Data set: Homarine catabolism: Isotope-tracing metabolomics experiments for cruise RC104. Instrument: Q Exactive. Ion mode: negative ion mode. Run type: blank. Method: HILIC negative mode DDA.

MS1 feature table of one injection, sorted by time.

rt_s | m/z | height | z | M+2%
1059 | 121.0588 | 1.3e4 | - | -
1059 | 141.0294 | 1.3e4 | - | -
1059 | 211.7865 | 1.2e4 | - | -
1059 | 160.9533 | 1.1e4 | - | -
1060 | 154.0611 | 1.7e4 | - | -
1060 | 245.9137 | 1.5e4 | - | -
1060 | 314.8811 | 1.4e4 | - | -
1060 | 61.0207 | 1.2e4 | - | -
1061 | 253.9022 | 2.1e4 | - | -
1061 | 162.0300 | 1.2e4 | - | -
1061 | 152.9538 | 1.1e4 | - | -
1063 | 158.9554 | 1.9e4 | - | -
1063 | 61.0030 | 1.5e4 | - | -
1063 | 102.9874 | 1.2e4 | - | -
1064 | 61.9980 | 3.0e4 | - | -
1064 | 95.0602 | 1.8e4 | - | -
1064 | 262.9118 | 1.7e4 | - | -
1064 | 242.9216 | 1.7e4 | - | -
1064 | 251.9206 | 1.6e4 | - | -
1064 | 187.9301 | 1.5e4 | - | -
1064 | 275.8910 | 1.4e4 | - | -
1064 | 125.8988 | 1.4e4 | - | -
1064 | 61.0199 | 1.4e4 | - | -
1064 | 250.9628 | 1.2e4 | - | -
1064 | 155.0451 | 1.2e4 | - | -
1065 | 150.9584 | 4.7e4 | - | -
1065 | 216.0765 | 1.6e4 | - | -
1066 | 61.0168 | 7.0e4 | - | -
1066 | 174.9402 | 3.8e4 | - | -
1066 | 293.1759 | 1.3e4 | - | -
1068 | 274.9092 | 2.2e4 | - | -
1068 | 193.9724 | 2.1e4 | - | -
1068 | 61.0255 | 1.6e4 | - | -
1068 | 194.9693 | 1.3e4 | - | -
1068 | 200.9531 | 1.3e4 | - | -
1068 | 135.0347 | 1.2e4 | - | -
1069 | 61.1149 | 8.5e4 | - | -
1069 | 264.4121 | 1.9e4 | - | -
1069 | 304.8863 | 1.6e4 | - | -
1069 | 203.9363 | 1.2e4 | - | -
1070 | 172.0507 | 1.2e4 | - | -
1072 | 149.0458 | 5.2e4 | - | -
1072 | 94.0285 | 3.8e4 | - | -
1072 | 135.0552 | 3.7e4 | - | -
1072 | 110.0235 | 2.9e4 | - | -
1072 | 76.0027 | 2.9e4 | - | -
1072 | 176.0457 | 2.6e4 | - | -
1072 | 160.0619 | 2.2e4 | - | -
1072 | 61.0141 | 2.1e4 | - | -
1072 | 164.0820 | 2.0e4 | - | -
1072 | 132.0191 | 1.9e4 | - | -
1072 | 107.0366 | 1.8e4 | - | -
1072 | 146.0543 | 1.8e4 | - | -
1072 | 141.0294 | 1.5e4 | - | -
1072 | 147.0302 | 1.5e4 | - | -
1072 | 255.4130 | 1.4e4 | - | -
1072 | 158.0351 | 1.3e4 | - | -
1072 | 168.0406 | 1.2e4 | - | -
1073 | 159.0666 | 7.7e4 | - | -
1073 | 144.0556 | 4.6e4 | - | -
1073 | 152.0455 | 4.4e4 | - | -
1073 | 90.0085 | 4.3e4 | - | -
1073 | 173.0824 | 3.7e4 | - | -
1073 | 134.0712 | 3.3e4 | - | -
1073 | 164.0456 | 3.3e4 | - | -
1073 | 140.0454 | 3.1e4 | - | -
1073 | 190.0726 | 3.0e4 | - | -
1073 | 166.0612 | 2.9e4 | - | -
1073 | 185.0825 | 1.8e4 | - | -
1073 | 191.0932 | 1.7e4 | - | -
1073 | 183.0668 | 1.4e4 | - | -
1073 | 122.9664 | 1.3e4 | - | -
1073 | 129.0294 | 1.2e4 | - | -
1073 | 167.0566 | 1.1e4 | - | -
1074 | 212.1326 | 3.0e4 | - | -
1074 | 173.0460 | 3.0e4 | - | -
1074 | 229.9152 | 1.7e4 | - | -
1074 | 84.0442 | 1.6e4 | - | -
1074 | 199.9564 | 1.5e4 | - | -
1074 | 180.0770 | 1.4e4 | - | -
1074 | 119.0432 | 1.4e4 | - | -
1074 | 164.0649 | 1.1e4 | - | -
1075 | 338.8958 | 1.6e4 | - | -
1075 | 284.2674 | 1.2e4 | - | -
1077 | 66.0085 | 6.2e4 | - | -
1077 | 94.0034 | 2.9e4 | - | -
1077 | 121.0282 | 2.3e4 | - | -
1077 | 157.0108 | 1.5e4 | - | -
1077 | 160.9533 | 1.4e4 | - | -
1077 | 61.0203 | 1.2e4 | - | -
1078 | 177.0773 | 4.6e4 | - | -
1078 | 187.0617 | 4.1e4 | - | -
1078 | 123.0188 | 3.9e4 | - | -
1078 | 172.0619 | 3.9e4 | - | -
1078 | 162.0776 | 2.2e4 | - | -
1078 | 117.0446 | 2.1e4 | - | -
1078 | 142.0400 | 2.0e4 | - | -
1078 | 205.0727 | 1.9e4 | - | -
1078 | 300.9238 | 1.8e4 | - | -
1078 | 135.0188 | 1.7e4 | - | -
1078 | 174.0776 | 1.7e4 | - | -
1078 | 141.0659 | 1.7e4 | - | -
1078 | 210.0778 | 1.6e4 | - | -
1078 | 177.0409 | 1.6e4 | - | -
1078 | 97.0030 | 1.3e4 | - | -
1078 | 234.4346 | 1.3e4 | - | -
1078 | 158.0714 | 1.2e4 | - | -
1078 | 255.0997 | 1.2e4 | - | -
1079 | 158.0462 | 1.8e4 | - | -
1079 | 61.0264 | 1.4e4 | - | -
1081 | 151.0615 | 1.9e4 | - | -
1081 | 188.0570 | 1.9e4 | - | -
1082 | 135.0301 | 3.3e4 | - | -
1082 | 178.0613 | 2.2e4 | - | -
1082 | 125.0709 | 1.5e4 | - | -
1083 | 61.1150 | 7.9e4 | - | -
1083 | 211.2790 | 4.1e4 | - | -
1083 | 212.1310 | 3.7e4 | - | -
1083 | 179.0566 | 1.9e4 | - | -
1083 | 230.1043 | 1.4e4 | - | -
1083 | 249.9659 | 1.4e4 | - | -
1083 | 290.9555 | 1.4e4 | - | -
1083 | 306.8997 | 1.3e4 | - | -
1083 | 106.0479 | 1.2e4 | - | -
1084 | 201.0774 | 2.6e4 | - | -
1084 | 123.0300 | 1.5e4 | - | -
1084 | 232.9238 | 1.5e4 | - | -
1086 | 220.9441 | 1.7e4 | - | -
1086 | 290.9222 | 1.4e4 | - | -
1087 | 93.0081 | 6.0e4 | - | -
1087 | 208.9492 | 3.8e4 | - | -
1087 | 150.0299 | 3.5e4 | - | -
1087 | 94.0397 | 1.6e4 | - | -
1087 | 230.9542 | 1.5e4 | - | -
1087 | 273.9249 | 1.4e4 | - | -
1087 | 220.9160 | 1.4e4 | - | -
1087 | 79.0288 | 1.3e4 | - | -
1087 | 72.0078 | 1.2e4 | - | -
1089 | 121.0282 | 3.4e4 | - | -
1089 | 203.9283 | 1.5e4 | - | -
1090 | 212.0256 | 1.5e4 | - | -
1090 | 177.0409 | 1.3e4 | - | -
1090 | 232.9644 | 1.2e4 | - | -
1091 | 340.9162 | 1.7e4 | - | -
1091 | 117.0909 | 1.4e4 | - | -
1091 | 61.0017 | 1.3e4 | - | -
1093 | 211.9118 | 3.4e4 | - | -
1093 | 121.0283 | 2.9e4 | - | -
1093 | 262.9014 | 2.0e4 | - | -
1093 | 243.0996 | 1.2e4 | - | -
1093 | 122.0711 | 1.2e4 | - | -
1094 | 131.0351 | 7.6e4 | - | -
1095 | 61.1150 | 8.4e4 | - | -
1095 | 222.9143 | 1.4e4 | - | -
1099 | 136.9389 | 3.7e4 | - | -
1099 | 211.7864 | 1.1e4 | - | -
1100 | 274.9090 | 2.2e4 | - | -
1100 | 256.8903 | 1.8e4 | - | -
1100 | 61.1154 | 1.8e4 | - | -
1100 | 132.8667 | 1.3e4 | - | -
1102 | 141.0003 | 7.6e4 | - | -
1102 | 211.2794 | 3.6e4 | - | -
1102 | 191.0930 | 1.8e4 | - | -
1102 | 322.9182 | 1.6e4 | - | -
1102 | 228.9331 | 1.6e4 | - | -
1102 | 253.9022 | 1.6e4 | - | -
1103 | 284.8901 | 1.2e4 | - | -
1104 | 61.0167 | 8.2e4 | - | -
1104 | 270.0654 | 2.3e4 | - | -
1106 | 61.0171 | 6.0e4 | - | -
1106 | 212.0170 | 3.5e4 | - | -
1106 | 157.0107 | 1.5e4 | - | -
1107 | 250.9219 | 1.6e4 | - | -
1107 | 262.9119 | 1.2e4 | - | -
1108 | 131.0351 | 5.8e4 | - | -
1108 | 241.9229 | 2.8e4 | - | -
1108 | 114.9851 | 1.5e4 | - | -
1110 | 180.9572 | 4.2e4 | - | -
1110 | 242.9217 | 2.5e4 | - | -
1110 | 296.8975 | 1.9e4 | - | -
1110 | 105.9347 | 1.5e4 | - | -
1111 | 121.0281 | 2.2e4 | - | -
1111 | 293.1758 | 1.2e4 | - | -
1112 | 98.9546 | 3.4e4 | - | -
1112 | 238.9482 | 3.3e4 | - | -
1112 | 118.9408 | 2.5e4 | - | -
1112 | 152.9165 | 2.0e4 | - | -
1112 | 298.9032 | 1.6e4 | - | -
1114 | 147.0302 | 2.1e4 | - | -
1114 | 274.9445 | 1.6e4 | - | -
1115 | 257.9471 | 2.3e4 | - | -
1115 | 154.0612 | 1.9e4 | - | -
1115 | 125.0708 | 1.3e4 | - | -
1116 | 61.1149 | 7.1e4 | - | -
1116 | 211.2792 | 3.8e4 | - | -
1116 | 193.0724 | 1.2e4 | - | -
1118 | 90.0084 | 3.4e4 | - | -
1118 | 107.0366 | 2.0e4 | - | -
1118 | 200.0934 | 1.6e4 | - | -
1118 | 264.4118 | 1.3e4 | - | -
1118 | 160.9533 | 1.3e4 | - | -
1118 | 143.9145 | 1.3e4 | - | -
1118 | 159.0303 | 1.2e4 | - | -
1119 | 178.0613 | 1.6e4 | - | -
1119 | 94.0398 | 1.3e4 | - | -
1119 | 168.0405 | 1.2e4 | - | -
1120 | 228.0695 | 2.0e4 | - | -
1120 | 108.0442 | 1.4e4 | - | -
1121 | 99.0551 | 1.7e4 | - | -
1121 | 72.0078 | 1.2e4 | - | -
1123 | 61.1150 | 7.3e4 | - | -
1123 | 141.0003 | 5.9e4 | - | -
1123 | 121.0283 | 3.8e4 | - | -
1123 | 144.9744 | 2.5e4 | - | -
1123 | 227.0573 | 1.2e4 | - | -
1124 | 193.9724 | 2.1e4 | - | -
1124 | 211.0665 | 1.4e4 | - | -
1124 | 194.9693 | 1.4e4 | - | -
1124 | 262.4134 | 1.4e4 | - | -
1124 | 92.9586 | 1.2e4 | - | -
1124 | 79.0289 | 1.2e4 | - | -
1124 | 61.0023 | 1.1e4 | - | -
1125 | 102.9874 | 1.4e4 | - | -
1125 | 274.9446 | 1.3e4 | - | -
1125 | 222.9144 | 1.3e4 | - | -
1125 | 305.3870 | 1.2e4 | - | -
1125 | 165.0184 | 1.1e4 | - | -
1127 | 212.1323 | 3.5e4 | - | -
1127 | 212.2370 | 2.8e4 | - | -
1127 | 250.9219 | 2.1e4 | - | -
1127 | 158.0714 | 1.7e4 | - | -
1127 | 115.0137 | 1.6e4 | - | -
1127 | 244.9251 | 1.2e4 | - | -
1128 | 92.9743 | 1.7e4 | - | -
1128 | 232.9238 | 1.6e4 | - | -
1128 | 242.9217 | 1.6e4 | - | -
1128 | 249.9117 | 1.4e4 | - | -
1129 | 230.9543 | 1.4e4 | - | -
1130 | 212.0168 | 3.6e4 | - | -
1130 | 211.2777 | 3.0e4 | - | -
1130 | 121.0280 | 2.2e4 | - | -
1130 | 220.9441 | 1.7e4 | - | -
1130 | 237.1239 | 1.6e4 | - | -
1130 | 262.9117 | 1.2e4 | - | -
1131 | 270.0655 | 2.2e4 | - | -
1131 | 97.0031 | 1.2e4 | - | -
1131 | 71.0125 | 1.2e4 | - | -
1133 | 90.0084 | 5.8e4 | - | -
1133 | 94.0286 | 3.7e4 | - | -
1133 | 120.0191 | 3.1e4 | - | -
1133 | 151.0615 | 2.6e4 | - | -
1133 | 104.0241 | 2.4e4 | - | -
1133 | 254.9125 | 2.4e4 | - | -
1133 | 193.0725 | 2.4e4 | - | -
1133 | 67.0288 | 2.0e4 | - | -
1133 | 158.0462 | 1.9e4 | - | -
1133 | 157.0107 | 1.4e4 | - | -
1133 | 204.0883 | 1.3e4 | - | -
1133 | 122.0711 | 1.2e4 | - | -
1133 | 135.0189 | 1.2e4 | - | -
1133 | 265.9435 | 1.2e4 | - | -
1134 | 61.1150 | 7.6e4 | - | -
1134 | 76.0027 | 1.8e4 | - | -
1134 | 203.0931 | 1.5e4 | - | -
1134 | 212.1231 | 1.3e4 | - | -
1135 | 76.9687 | 5.7e4 | - | -
1135 | 132.0191 | 1.6e4 | - | -
1135 | 265.9097 | 1.5e4 | - | -
1135 | 274.9446 | 1.3e4 | - | -
1137 | 211.2788 | 4.1e4 | - | -
1137 | 264.4119 | 1.8e4 | - | -
1137 | 93.0000 | 1.3e4 | - | -
1140 | 61.0165 | 8.2e4 | - | -
1140 | 121.0282 | 3.7e4 | - | -
1140 | 256.8903 | 1.5e4 | - | -
1141 | 211.9115 | 3.1e4 | - | -
1141 | 266.9202 | 1.5e4 | - | -
1141 | 314.8811 | 1.4e4 | - | -
1141 | 106.0479 | 1.2e4 | - | -
1142 | 61.0183 | 5.4e4 | - | -
1142 | 108.0384 | 2.6e4 | - | -
1142 | 141.0659 | 1.2e4 | - | -
1143 | 138.9133 | 1.8e4 | - | -
1143 | 149.0539 | 1.4e4 | - | -
1143 | 199.9376 | 1.3e4 | - | -
1143 | 310.8972 | 1.3e4 | - | -
1144 | 141.0003 | 5.9e4 | - | -
1144 | 208.9492 | 4.2e4 | - | -
1144 | 121.0283 | 2.7e4 | - | -
1144 | 188.0570 | 1.5e4 | - | -
1144 | 251.4222 | 1.2e4 | - | -
1146 | 300.9237 | 2.0e4 | - | -
1147 | 61.1147 | 7.4e4 | - | -
1147 | 137.0457 | 1.9e4 | - | -
1147 | 129.0294 | 1.5e4 | - | -
1147 | 210.0780 | 1.5e4 | - | -
1147 | 79.0288 | 1.5e4 | - | -
1148 | 157.0107 | 1.7e4 | - | -
1148 | 61.0026 | 1.7e4 | - | -
1148 | 318.8860 | 1.4e4 | - | -
1148 | 84.0442 | 1.4e4 | - | -
1150 | 237.1240 | 1.2e4 | - | -
1150 | 149.0346 | 1.2e4 | - | -
1151 | 61.0359 | 3.8e4 | - | -
1151 | 265.9098 | 2.1e4 | - | -
1151 | 212.1231 | 1.4e4 | - | -
1151 | 134.9850 | 1.2e4 | - | -
1153 | 61.0169 | 7.7e4 | - | -
1153 | 141.0003 | 6.1e4 | - | -
1153 | 340.9163 | 1.5e4 | - | -
1153 | 244.9251 | 1.3e4 | - | -
1154 | 263.9115 | 2.2e4 | - | -
1154 | 61.0041 | 1.3e4 | - | -
1155 | 295.8872 | 1.6e4 | - | -
1155 | 229.9151 | 1.3e4 | - | -
1155 | 179.9411 | 1.2e4 | - | -
1156 | 142.0399 | 2.3e4 | - | -
1158 | 232.9238 | 2.1e4 | - | -
1158 | 88.0027 | 1.6e4 | - | -
1158 | 137.0538 | 1.5e4 | - | -
1158 | 228.9332 | 1.5e4 | - | -
1158 | 222.9143 | 1.4e4 | - | -
1158 | 212.8765 | 1.3e4 | - | -
1158 | 96.9835 | 1.2e4 | - | -
1159 | 200.9530 | 1.4e4 | - | -
1160 | 198.0779 | 2.8e4 | - | -
1160 | 107.0367 | 2.2e4 | - | -
1162 | 212.1321 | 3.3e4 | - | -
1162 | 274.9218 | 2.0e4 | - | -
1162 | 199.1696 | 1.7e4 | - | -
1162 | 196.0622 | 1.5e4 | - | -
1162 | 172.0508 | 1.3e4 | - | -
1162 | 168.9602 | 1.2e4 | - | -
1163 | 274.9446 | 1.7e4 | - | -
1163 | 356.8940 | 1.5e4 | - | -
1163 | 220.9159 | 1.4e4 | - | -
1163 | 122.9664 | 1.4e4 | - | -
1164 | 176.0821 | 1.9e4 | - | -
1164 | 122.0711 | 1.3e4 | - | -
1165 | 97.0030 | 1.8e4 | - | -
1165 | 157.0108 | 1.6e4 | - | -
1165 | 229.9152 | 1.4e4 | - | -
1167 | 253.9022 | 1.8e4 | - | -
1167 | 182.0563 | 1.4e4 | - | -
1168 | 211.2791 | 5.7e4 | - | -
1168 | 212.8743 | 5.3e4 | - | -
1168 | 160.9533 | 1.2e4 | - | -
1169 | 141.0003 | 5.9e4 | - | -
1169 | 200.0570 | 1.5e4 | - | -
1169 | 271.9005 | 1.5e4 | - | -
1169 | 71.0125 | 1.4e4 | - | -
1170 | 179.0565 | 3.1e4 | - | -
1170 | 152.9825 | 3.0e4 | - | -
1170 | 121.0282 | 2.7e4 | - | -
1170 | 228.0885 | 2.3e4 | - | -
1170 | 162.0300 | 1.7e4 | - | -
1170 | 117.0446 | 1.7e4 | - | -
1170 | 149.0346 | 1.6e4 | - | -
1170 | 158.0350 | 1.3e4 | - | -
1170 | 258.9108 | 1.2e4 | - | -
1172 | 272.9241 | 4.9e4 | - | -
1172 | 61.9980 | 2.5e4 | - | -
1172 | 254.9126 | 1.9e4 | - | -
1172 | 232.9643 | 1.7e4 | - | -
1172 | 235.1209 | 1.5e4 | - | -
1172 | 157.0100 | 1.2e4 | - | -
1173 | 95.9789 | 4.1e4 | - | -
1173 | 230.1043 | 1.6e4 | - | -
1174 | 109.0758 | 1.7e4 | - | -
1176 | 212.0175 | 3.4e4 | - | -
1176 | 136.9389 | 3.1e4 | - | -
1176 | 72.9918 | 1.6e4 | - | -
1177 | 84.0271 | 2.3e4 | - | -
1177 | 105.9347 | 1.9e4 | - | -
1177 | 85.0394 | 1.8e4 | - | -
1177 | 242.4232 | 1.5e4 | - | -
1177 | 61.0029 | 1.3e4 | - | -
1177 | 72.0078 | 1.3e4 | - | -
1178 | 211.2793 | 4.4e4 | - | -
1178 | 76.0027 | 3.1e4 | - | -
1178 | 165.0772 | 2.8e4 | - | -
1178 | 61.0365 | 2.4e4 | - | -
1178 | 61.0255 | 1.9e4 | - | -
1178 | 199.0621 | 1.7e4 | - | -
1178 | 322.9182 | 1.5e4 | - | -
1178 | 206.1623 | 1.4e4 | - | -
1178 | 165.0184 | 1.4e4 | - | -
1178 | 141.0658 | 1.3e4 | - | -
1178 | 123.0381 | 1.3e4 | - | -
1178 | 203.0570 | 1.2e4 | - | -
1178 | 96.0316 | 1.2e4 | - | -
1179 | 199.9376 | 2.3e4 | - | -
1179 | 117.0909 | 1.7e4 | - | -
1179 | 293.1758 | 1.4e4 | - | -
1181 | 212.2366 | 2.7e4 | - | -
1181 | 264.4122 | 1.7e4 | - | -
1181 | 340.9163 | 1.2e4 | - | -
1182 | 215.0093 | 5.9e4 | - | -
1182 | 203.9284 | 2.6e4 | - | -
1182 | 157.0108 | 1.9e4 | - | -
